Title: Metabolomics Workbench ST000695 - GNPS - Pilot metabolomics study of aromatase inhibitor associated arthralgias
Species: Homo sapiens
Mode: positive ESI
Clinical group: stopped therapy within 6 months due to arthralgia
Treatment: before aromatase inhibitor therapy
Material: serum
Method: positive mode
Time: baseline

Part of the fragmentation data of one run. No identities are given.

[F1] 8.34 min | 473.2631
59.0623 -- 19,
116.9682 -- 7,
195.0370 -- 31,
201.0420 -- 1,
237.0823 -- 9,
237.1060 -- 1,
279.0954 -- 11,
412.9706 -- 4,
413.3011 -- 1,
473.2649 -- 100

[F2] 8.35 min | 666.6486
59.0629 -- 9,
311.2930 -- 5,
337.2734 -- 4,
369.3391 -- 5,
590.5815 -- 3,
630.6094 -- 4,
631.5612 -- 17,
648.6249 -- 14,
649.5629 -- 3,
666.6453 -- 100

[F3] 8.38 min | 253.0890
59.0634 -- 45,
88.9374 -- 3,
116.9686 -- 64,
134.9798 -- 4,
152.9893 -- 2,
195.0363 -- 100,
253.0878 -- 11

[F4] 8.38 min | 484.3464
87.0474 -- 3,
101.0601 -- 25,
159.1027 -- 6,
217.1402 -- 5,
261.1690 -- 3,
270.2884 -- 3,
271.2942 -- 12,
467.3011 -- 9,
467.3247 -- 34,
484.3497 -- 100

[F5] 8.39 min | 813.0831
184.0734 -- 5,
252.2682 -- 2,
264.2687 -- 30,
282.2805 -- 3,
614.6218 -- 11,
616.6447 -- 3,
632.6326 -- 50,
650.6427 -- 6,
794.6862 -- 100,
795.6951 -- 5

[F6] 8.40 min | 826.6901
184.0732 -- 30,
654.6176 -- 13,
778.6075 -- 27,
779.6068 -- 3,
815.6982 -- 100,
816.6978 -- 7

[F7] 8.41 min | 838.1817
654.6147 -- 73,
655.6177 -- 28,
778.6073 -- 100,
779.6094 -- 57,
835.9886 -- 3,
838.1837 -- 15

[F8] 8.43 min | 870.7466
59.0627 -- 2,
184.0747 -- 2,
264.2679 -- 1,
614.6233 -- 1,
632.6363 -- 5,
794.6832 -- 11,
812.6115 -- 14,
812.6864 -- 3,
837.6827 -- 1,
870.7451 -- 100

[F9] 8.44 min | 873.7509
184.0736 -- 18,
815.6980 -- 100,
873.7504 -- 14

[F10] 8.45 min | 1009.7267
184.0739 -- 12,
815.7002 -- 100,
1009.7287 -- 20

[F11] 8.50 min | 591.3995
59.0633 -- 2,
195.0325 -- 2,
291.1141 -- 4,
347.1702 -- 4,
385.2284 -- 2,
427.0128 -- 13,
441.2924 -- 3,
448.9970 -- 2,
533.3495 -- 17,
591.3965 -- 100

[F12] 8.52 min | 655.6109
59.0632 -- 27,
264.2697 -- 20,
282.2782 -- 15,
355.2838 -- 11,
381.2965 -- 14,
382.2982 -- 26,
550.5021 -- 13,
619.6218 -- 20,
637.6269 -- 100,
637.6655 -- 16

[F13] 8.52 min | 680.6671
59.0631 -- 15,
264.2698 -- 1,
495.2656 -- 2,
551.3287 -- 3,
604.6011 -- 4,
607.3899 -- 3,
622.6166 -- 1,
662.6456 -- 1,
663.4531 -- 12,
680.6660 -- 100

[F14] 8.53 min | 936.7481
184.0732 -- 8,
838.6619 -- 2,
838.7007 -- 2,
878.6978 -- 100,
936.7551 -- 17

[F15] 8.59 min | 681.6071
59.0629 -- 36,
384.3198 -- 13,
407.3182 -- 15,
408.3236 -- 23,
496.2680 -- 12,
552.3321 -- 11,
576.5076 -- 27,
608.3924 -- 20,
664.4570 -- 55,
681.5991 -- 100

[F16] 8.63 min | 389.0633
116.9684 -- 26,
134.9785 -- 4,
195.0364 -- 100,
371.0551 -- 20,
389.0670 -- 6

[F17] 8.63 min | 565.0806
195.0362 -- 26,
268.9500 -- 3,
310.9959 -- 5,
329.0084 -- 13,
353.0505 -- 3,
371.0524 -- 100,
565.0801 -- 8

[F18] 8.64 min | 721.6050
59.0628 -- 25,
184.0712 -- 4,
264.2715 -- 4,
580.5446 -- 26,
604.6203 -- 4,
645.6313 -- 2,
686.4712 -- 6,
704.4567 -- 3,
719.2247 -- 3,
721.6039 -- 100

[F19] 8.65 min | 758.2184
184.0734 -- 6,
221.0838 -- 4,
281.0514 -- 15,
299.0615 -- 2,
341.0173 -- 6,
355.0716 -- 6,
415.0378 -- 4,
429.0891 -- 9,
503.1065 -- 12,
758.2217 -- 100

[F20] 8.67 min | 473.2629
59.0627 -- 21,
116.9662 -- 4,
195.0371 -- 25,
200.0641 -- 4,
237.0813 -- 14,
279.0922 -- 14,
279.1514 -- 3,
413.0712 -- 1,
413.3145 -- 4,
473.2635 -- 100

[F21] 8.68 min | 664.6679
59.0621 -- 12,
495.2598 -- 4,
552.3282 -- 8,
606.6207 -- 6,
608.3832 -- 8,
628.6203 -- 8,
629.5394 -- 8,
646.6426 -- 30,
647.5532 -- 21,
664.6730 -- 100

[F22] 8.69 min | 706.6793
59.0626 -- 11,
407.3130 -- 2,
409.3304 -- 3,
433.3291 -- 2,
435.3461 -- 2,
573.4991 -- 2,
601.5177 -- 2,
648.6434 -- 2,
689.5726 -- 3,
706.6813 -- 100

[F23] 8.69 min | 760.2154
184.0723 -- 32,
281.0503 -- 9,
282.0535 -- 6,
355.0719 -- 5,
371.0532 -- 6,
372.0593 -- 6,
415.0374 -- 5,
429.0982 -- 6,
505.1082 -- 8,
760.2183 -- 100

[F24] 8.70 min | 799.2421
59.0629 -- 3,
184.0724 -- 7,
217.0173 -- 61,
393.0329 -- 4,
411.0473 -- 100,
411.1473 -- 2,
587.0747 -- 5,
605.0723 -- 34,
781.0825 -- 4,
799.2487 -- 41

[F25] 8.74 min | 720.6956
59.0630 -- 10,
184.0758 -- 10,
195.0432 -- 1,
369.3629 -- 3,
579.5305 -- 42,
590.4481 -- 2,
644.6422 -- 4,
662.6367 -- 1,
720.6977 -- 100

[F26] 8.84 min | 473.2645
59.0627 -- 19,
116.9658 -- 5,
195.0368 -- 25,
200.0653 -- 2,
227.1794 -- 1,
237.0834 -- 18,
279.0930 -- 12,
413.0281 -- 1,
413.1816 -- 1,
473.2658 -- 100

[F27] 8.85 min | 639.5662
59.0638 -- 9,
195.0399 -- 7,
284.2913 -- 6,
285.3013 -- 8,
566.2477 -- 6,
604.5385 -- 16,
621.6333 -- 100,
622.3194 -- 31,
622.5909 -- 5,
639.5711 -- 32

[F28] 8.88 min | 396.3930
59.0636 -- 77,
101.0610 -- 34,
149.0239 -- 100,
203.1279 -- 8,
261.1512 -- 13,
295.1883 -- 8,
351.2469 -- 10,
379.2115 -- 40,
379.2543 -- 10,
396.3917 -- 22

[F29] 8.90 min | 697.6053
59.0631 -- 16,
311.2965 -- 3,
369.3515 -- 8,
370.3507 -- 7,
580.5355 -- 7,
582.5458 -- 11,
634.6337 -- 8,
652.6498 -- 4,
680.6223 -- 2,
697.6055 -- 100

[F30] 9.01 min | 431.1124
116.9683 -- 12,
134.9795 -- 3,
152.9903 -- 2,
195.0360 -- 58,
237.0840 -- 100,
431.1092 -- 6
